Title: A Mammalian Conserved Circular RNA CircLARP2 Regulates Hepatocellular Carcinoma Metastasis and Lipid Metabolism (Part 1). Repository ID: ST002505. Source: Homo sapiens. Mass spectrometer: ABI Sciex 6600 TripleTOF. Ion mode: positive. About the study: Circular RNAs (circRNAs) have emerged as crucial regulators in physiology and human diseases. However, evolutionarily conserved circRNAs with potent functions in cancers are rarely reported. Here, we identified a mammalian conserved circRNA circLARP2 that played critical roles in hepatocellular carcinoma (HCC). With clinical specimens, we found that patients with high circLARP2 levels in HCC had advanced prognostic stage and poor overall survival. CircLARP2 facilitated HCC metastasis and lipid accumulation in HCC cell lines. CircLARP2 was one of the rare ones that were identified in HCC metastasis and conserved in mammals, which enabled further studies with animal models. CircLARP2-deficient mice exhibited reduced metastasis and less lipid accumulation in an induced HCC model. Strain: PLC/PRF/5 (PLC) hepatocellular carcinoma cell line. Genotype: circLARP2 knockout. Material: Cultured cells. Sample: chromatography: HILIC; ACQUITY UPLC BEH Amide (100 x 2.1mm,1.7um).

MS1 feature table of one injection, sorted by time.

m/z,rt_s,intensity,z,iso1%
124.086,228,3.3e3,-,-
238.073,228,2.9e3,1,18
284.098,228,2.3e3,-,-
111.055,229,1.1e4,-,-
338.339,229,8.7e3,1,29
272.184,229,6.5e3,-,-
304.097,229,4.7e3,-,-
326.143,229,2.8e3,-,-
302.194,230,1.4e4,1,18
158.117,230,1.3e4,-,-
753.442,230,4.0e3,1,35
261.142,230,2.9e3,-,-
232.092,230,1.7e4,-,-
134.026,231,8.9e3,-,-
238.106,232,6.3e3,-,-
291.068,232,3.4e3,-,-
163.050,232,2.2e3,-,-
174.021,232,2.0e4,1,9
235.011,232,6.2e3,1,11
248.175,232,5.7e3,-,-
76.039,232,4.7e3,-,-
447.032,232,4.3e3,-,-
570.282,232,3.8e3,1,32
463.005,232,3.2e3,-,-
229.003,232,3.2e3,-,-
146.026,232,3.1e3,-,-
250.985,232,2.9e3,-,-
162.020,232,2.6e3,-,-
273.047,233,1.8e4,1,12
213.030,233,1.4e4,1,7
271.073,233,1.1e4,-,-
412.207,233,6.1e3,1,22
570.275,233,3.7e3,1,33
116.070,233,3.3e3,-,-
162.076,233,3.2e3,-,-
257.073,234,1.8e4,1,15
187.096,234,5.5e3,1,15
307.043,234,5.4e3,1,15
175.118,234,4.8e3,-,-
282.046,234,4.1e3,-,-
836.479,234,3.0e3,-,-
243.080,234,2.5e3,-,-
94.065,234,4.8e3,1,10
361.271,234,2.3e3,-,-
266.138,235,1.9e4,-,-
341.302,235,8.6e3,-,-
810.465,235,6.3e3,1,40
112.050,235,5.0e3,-,-
266.074,235,2.9e3,-,-
526.310,236,8.8e3,1,26
205.085,236,3.1e3,-,-
267.137,236,2.5e3,-,-
546.275,236,2.5e3,1,33
273.074,236,2.5e3,-,-
524.295,236,1.3e4,1,29
405.737,236,4.3e3,2,47
267.058,236,3.9e3,-,-
263.143,237,2.6e3,-,-
217.063,239,1.8e4,1,10
294.059,239,1.5e4,1,12
533.180,239,5.0e3,-,-
1046.655,239,4.2e3,1,54
605.303,239,4.2e3,1,34
498.280,239,3.5e3,1,26
363.288,239,2.6e3,-,-
607.317,239,2.3e3,1,33
257.055,240,3.9e3,-,-
114.037,240,3.8e3,-,-
149.022,240,3.1e3,-,-
124.085,240,2.8e3,-,-
175.056,240,2.6e3,-,-
496.264,240,2.5e3,1,31
293.115,241,1.4e4,1,12
160.042,241,4.1e3,-,-
361.272,241,4.0e3,-,-
261.144,241,3.6e3,-,-
164.073,241,2.4e3,-,-
178.052,241,2.3e3,-,-
623.312,241,1.1e4,1,31
603.289,241,5.8e3,-,-
220.083,241,5.0e3,1,16
174.111,241,3.1e3,-,-
645.295,241,2.9e3,1,34
643.278,241,2.9e3,1,34
205.053,241,2.5e3,-,-
601.333,242,1.0e4,1,37
130.049,242,9.1e3,-,-
180.068,242,9.0e3,-,-
125.070,242,8.0e3,-,-
204.068,242,7.2e3,-,-
163.043,242,6.8e3,-,-
621.300,242,6.2e3,1,37
326.143,242,4.7e3,1,19
639.286,242,4.6e3,1,30
550.159,242,4.2e3,1,32
565.310,242,3.8e3,1,38
229.153,242,3.5e3,-,-
117.036,242,3.4e3,-,-
277.022,242,2.6e3,-,-
335.072,242,2.6e3,-,-
661.270,242,2.3e3,1,37
339.288,243,1.7e4,1,22
581.306,243,1.6e4,1,30
599.315,243,5.8e3,-,-
237.029,243,5.8e3,-,-
353.115,243,4.7e3,1,21
98.975,243,2.8e3,-,-
271.015,244,1.7e4,-,-
566.133,244,6.1e3,-,-
292.994,244,5.4e3,-,-
637.269,244,3.8e3,1,36
563.000,244,3.2e3,-,-
360.192,244,2.5e3,-,-
307.040,244,2.4e3,-,-
308.969,244,1.4e4,1,9
244.153,244,7.2e3,1,17
297.990,244,3.0e3,-,-
578.975,244,2.9e3,-,-
154.060,244,2.7e3,-,-
84.911,245,3.5e3,-,-
324.129,245,2.7e3,-,-
313.271,246,3.3e3,-,-
611.254,246,2.6e3,-,-
871.365,247,2.6e3,1,47
173.080,248,7.5e3,1,9
557.040,248,2.7e3,-,-
473.142,248,1.8e4,1,25
573.016,248,1.6e4,-,-
226.022,248,1.2e4,1,11
77.039,248,6.3e3,-,-
632.087,248,5.3e3,1,33
671.099,248,4.3e3,-,-
107.049,248,3.4e3,-,-
265.034,248,3.3e3,-,-
497.970,248,2.5e3,-,-
79.053,248,2.5e3,-,-
429.056,248,2.4e3,-,-
484.042,249,2.0e4,1,24
189.072,249,2.0e4,-,-
726.084,249,1.0e4,1,37
159.090,249,8.4e3,1,13
149.059,249,8.2e3,1,14
118.064,249,8.1e3,-,-
131.049,249,6.9e3,-,-
612.027,249,6.4e3,1,30
369.985,249,4.7e3,-,-
518.962,249,4.4e3,1,31
512.151,249,3.6e3,-,-
91.054,249,3.5e3,-,-
297.963,249,3.3e3,-,-
500.994,249,3.0e3,-,-
890.111,249,2.6e3,-,-
119.713,249,2.6e3,-,-
102.045,249,2.5e3,-,-
146.059,250,1.8e4,1,10
243.052,250,1.2e4,-,-
144.079,250,6.9e3,1,13
523.049,250,5.3e3,-,-
132.080,250,4.3e3,-,-
369.981,250,4.2e3,-,-
318.963,250,4.2e3,-,-
170.058,250,3.6e3,-,-
368.083,250,3.0e3,-,-
527.030,250,3.0e3,-,-
506.970,250,3.0e3,-,-
335.254,250,2.9e3,-,-
421.977,250,2.9e3,-,-
521.994,250,2.9e3,-,-
96.043,250,2.8e3,-,-
241.250,250,2.6e3,-,-
559.968,250,2.5e3,-,-
130.065,250,2.4e3,-,-
168.063,250,1.5e4,-,-
222.096,250,1.1e4,-,-
467.959,250,9.2e3,1,19
144.064,250,7.5e3,-,-
126.054,250,5.0e3,-,-
621.029,250,3.7e3,-,-
640.982,250,3.1e3,-,-
395.940,250,2.6e3,-,-
415.900,250,2.2e3,-,-
777.971,250,2.2e3,-,-
166.950,251,1.6e4,1,5
476.959,251,1.3e4,1,18
378.983,251,8.2e3,-,-
298.008,251,7.4e3,-,-
535.924,251,5.0e3,-,-
836.935,251,4.6e3,-,-
738.955,251,4.3e3,-,-
358.028,251,4.1e3,-,-
196.960,251,3.8e3,-,-
838.930,251,3.2e3,-,-
413.904,251,3.1e3,-,-
663.915,251,2.5e3,-,-
237.986,251,2.5e3,-,-
770.889,251,2.3e3,-,-
380.980,251,2.2e3,-,-
614.081,252,1.5e4,1,26
653.091,252,5.8e3,-,-
635.898,252,5.1e3,-,-
